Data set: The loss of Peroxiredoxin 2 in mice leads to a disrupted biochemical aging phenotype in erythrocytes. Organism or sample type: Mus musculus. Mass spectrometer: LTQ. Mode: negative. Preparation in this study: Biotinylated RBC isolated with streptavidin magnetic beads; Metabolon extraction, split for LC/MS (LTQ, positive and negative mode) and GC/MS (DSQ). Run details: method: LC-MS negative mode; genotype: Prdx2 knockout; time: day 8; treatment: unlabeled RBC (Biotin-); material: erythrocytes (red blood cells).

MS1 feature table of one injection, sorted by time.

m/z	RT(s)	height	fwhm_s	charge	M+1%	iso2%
480.0	316	5.5e3	3	-	-	-
416.2	316	4.8e3	8	-	-	-
530.3	316	4.2e3	3	-	-	-
819.2	316	4.1e3	13	-	-	-
873.4	316	3.7e3	2	-	-	-
432.4	316	3.4e3	2	-	-	-
494.1	316	3.3e3	5	-	-	-
875.7	316	2.4e3	3	-	-	-
350.1	316	2.0e3	3	-	-	-
669.6	316	1.7e3	4	-	-	-
558.3	316	1.4e3	6	-	-	-
730.3	316	1.1e4	2	1	27	-
307.2	316	1.1e4	3	-	-	-
419.8	316	6.5e3	2	-	-	-
114.2	316	5.0e3	23	-	-	-
533.3	317	7.1e3	2	-	-	-
245.1	317	4.7e3	2	-	-	-
560.3	317	4.1e3	3	-	-	-
793.0	317	4.0e3	2	-	-	-
790.5	317	2.9e3	4	-	-	-
848.9	317	2.7e3	6	-	-	-
645.3	317	2.4e3	3	-	-	-
238.4	317	9.7e3	3	-	-	-
527.5	317	8.9e3	2	-	-	-
526.4	317	8.8e3	2	-	-	-
765.5	317	7.8e3	5	-	-	-
407.2	317	7.5e3	6	-	-	-
441.1	317	7.4e3	3	-	-	-
127.2	317	7.3e3	3	-	-	-
817.7	317	5.7e3	3	-	-	-
230.1	317	5.7e3	8	-	-	-
744.3	317	5.6e3	9	1	63	-
237.2	317	5.6e3	3	-	-	-
408.3	317	5.2e3	4	-	-	-
174.2	317	4.6e3	11	-	-	-
578.4	317	4.3e3	5	-	-	-
822.0	317	4.2e3	3	-	-	-
868.1	317	3.7e3	3	-	-	-
584.4	317	3.5e3	4	-	-	-
553.4	317	2.8e3	5	-	-	-
656.4	317	2.7e3	5	-	-	-
126.2	317	2.6e3	12	-	-	-
829.0	317	1.8e3	3	-	-	-
270.3	317	1.3e4	2	-	-	-
501.0	317	1.3e4	1	-	-	-
362.7	317	1.2e4	2	-	-	-
334.3	317	1.2e4	2	-	-	-
870.3	317	1.0e4	2	-	-	-
808.8	317	9.8e3	2	-	-	-
532.2	317	9.6e3	4	-	-	-
495.3	317	9.4e3	2	-	-	-
834.3	317	9.3e3	2	-	-	-
441.4	317	9.3e3	6	-	-	-
194.2	317	9.1e3	2	-	-	-
561.5	317	8.9e3	3	-	-	-
767.7	317	8.5e3	4	1	43	-
377.0	317	8.3e3	2	-	-	-
719.6	317	7.4e3	3	-	-	-
388.1	317	7.3e3	4	-	-	-
449.4	317	7.2e3	2	-	-	-
512.6	317	7.2e3	4	-	-	-
177.1	317	7.0e3	4	-	-	-
567.6	317	5.6e3	2	-	-	-
560.6	317	5.6e3	5	-	-	-
437.0	317	5.4e3	6	-	-	-
534.2	317	5.2e3	3	-	-	-
596.6	317	4.9e3	2	-	-	-
758.5	317	4.5e3	4	-	-	-
859.6	317	4.5e3	3	-	-	-
210.1	317	4.5e3	2	-	-	-
244.2	317	4.2e3	5	-	-	-
595.5	317	3.4e3	3	-	-	-
288.3	317	3.4e3	3	-	-	-
496.0	317	3.1e3	5	-	-	-
651.3	317	2.4e3	5	-	-	-
486.9	318	1.1e4	2	-	-	-
323.2	318	1.0e4	3	-	-	-
598.6	318	9.6e3	4	-	-	-
581.4	318	9.0e3	2	-	-	-
450.3	318	8.1e3	2	-	-	-
348.3	318	7.9e3	3	-	-	-
467.3	318	7.6e3	4	-	-	-
141.1	318	6.9e3	6	-	-	-
762.4	318	6.9e3	5	-	-	-
421.5	318	6.5e3	3	-	-	-
136.2	318	6.2e3	3	-	-	-
130.2	318	6.0e3	3	-	-	-
469.0	318	5.8e3	2	-	-	-
746.5	318	5.2e3	4	-	-	-
272.3	318	5.2e3	6	-	-	-
621.6	318	4.4e3	2	-	-	-
544.5	318	2.8e3	5	-	-	-
756.5	318	2.7e3	2	-	-	-
685.0	318	2.6e3	4	-	-	-
674.2	318	2.2e3	6	-	-	-
774.5	318	2.2e3	3	-	-	-
676.6	318	2.0e3	4	-	-	-
686.7	318	1.5e3	6	-	-	-
361.0	318	1.1e4	4	-	-	-
819.4	318	9.6e3	1	-	-	-
263.2	318	9.5e3	3	-	-	-
287.3	318	9.4e3	7	-	-	-
104.4	318	8.4e3	6	-	-	-
355.3	318	8.3e3	3	-	-	-
435.1	318	6.9e3	3	-	-	-
342.3	318	5.6e3	7	-	-	-
391.4	318	5.4e3	11	-	-	-
680.4	318	4.9e3	4	-	-	-
579.6	318	4.7e3	4	-	-	-
433.4	318	4.7e3	2	-	-	-
203.1	318	4.4e3	3	-	-	-
593.8	318	3.3e3	3	-	-	-
537.6	318	3.1e3	3	-	-	-
400.1	319	1.2e4	3	-	-	-
458.2	319	5.4e3	2	-	-	-
634.7	319	4.3e3	4	-	-	-
649.7	319	2.9e3	4	-	-	-
668.0	319	2.6e3	4	-	-	-
689.3	319	2.2e3	3	-	-	-
118.1	319	1.9e3	2	-	-	-
371.6	319	9.1e3	2	-	-	-
818.2	319	7.0e3	11	-	-	-
502.5	319	7.0e3	5	-	-	-
419.1	319	6.3e3	6	-	-	-
477.3	319	5.9e3	7	-	-	-
393.3	319	5.5e3	2	-	-	-
490.7	319	5.0e3	5	-	-	-
178.3	319	4.7e3	7	-	-	-
413.8	319	4.5e3	4	-	-	-
499.1	319	4.2e3	2	-	-	-
622.8	319	3.8e3	2	-	-	-
570.5	319	3.4e3	2	-	-	-
564.2	319	2.3e3	4	-	-	-
475.4	319	1.2e4	6	-	-	-
309.3	319	1.0e4	3	-	-	-
412.2	319	8.0e3	2	-	-	-
415.1	319	6.9e3	2	-	-	-
442.3	319	4.6e3	4	-	-	-
648.7	319	4.1e3	2	-	-	-
495.0	319	3.2e3	3	-	-	-
643.1	319	2.4e3	2	-	-	-
580.7	319	1.6e3	2	-	-	-
341.3	320	1.3e4	4	-	-	-
324.4	320	1.1e4	1	-	-	-
266.3	320	9.5e3	2	-	-	-
489.3	320	9.1e3	6	-	-	-
517.4	320	8.2e3	4	-	-	-
498.2	320	1.1e4	3	-	-	-
465.5	320	7.3e3	2	-	-	-
437.7	320	6.9e3	2	-	-	-
614.2	320	3.9e3	4	-	-	-
630.4	320	2.9e3	3	-	-	-
460.4	320	1.1e4	2	-	-	-
132.2	320	1.1e4	3	-	-	-
536.4	320	1.0e4	2	-	-	-
394.8	320	1.0e4	2	-	-	-
181.2	320	1.0e4	1	-	-	-
424.4	320	9.3e3	4	-	-	-
574.4	320	9.0e3	4	-	-	-
572.4	320	8.3e3	2	-	-	-
463.6	320	7.9e3	8	-	-	-
793.7	320	7.7e3	2	-	-	-
821.2	320	7.1e3	3	-	-	-
658.4	320	6.8e3	4	-	-	-
127.2	320	6.7e3	4	-	-	-
645.8	320	5.8e3	2	-	-	-
368.2	320	5.4e3	3	-	-	-
702.6	320	4.7e3	2	-	-	-
539.4	320	4.6e3	2	-	-	-
583.3	320	4.0e3	3	-	-	-
845.7	320	3.8e3	4	-	-	-
612.4	320	3.2e3	6	-	-	-
670.0	320	2.1e3	3	-	-	-
296.3	321	1.3e4	3	-	-	-
531.5	321	1.3e4	3	-	-	-
294.2	321	1.2e4	3	-	-	-
200.3	321	1.2e4	1	-	-	-
500.5	321	9.0e3	6	-	-	-
355.9	321	8.4e3	1	-	-	-
116.3	321	8.2e3	6	-	-	-
563.9	321	8.2e3	3	-	-	-
542.3	321	7.9e3	3	-	-	-
488.8	321	7.5e3	3	-	-	-
247.4	321	7.3e3	3	-	-	-
436.3	321	6.1e3	2	-	-	-
573.3	321	6.1e3	4	-	-	-
196.2	321	4.4e3	7	-	-	-
142.2	321	3.8e3	4	-	-	-
663.2	321	3.7e3	4	-	-	-
236.5	321	3.6e3	2	-	-	-
224.3	321	3.4e3	13	-	-	-
694.5	321	2.8e3	6	-	-	-
629.4	321	2.1e3	2	-	-	-
505.5	321	1.1e4	2	-	-	-
479.3	321	9.1e3	2	-	-	-
790.8	321	8.0e3	4	-	-	-
846.0	321	7.7e3	3	-	-	-
358.6	321	7.4e3	3	-	-	-
120.1	321	6.9e3	8	-	-	-
877.8	321	6.8e3	5	-	-	-
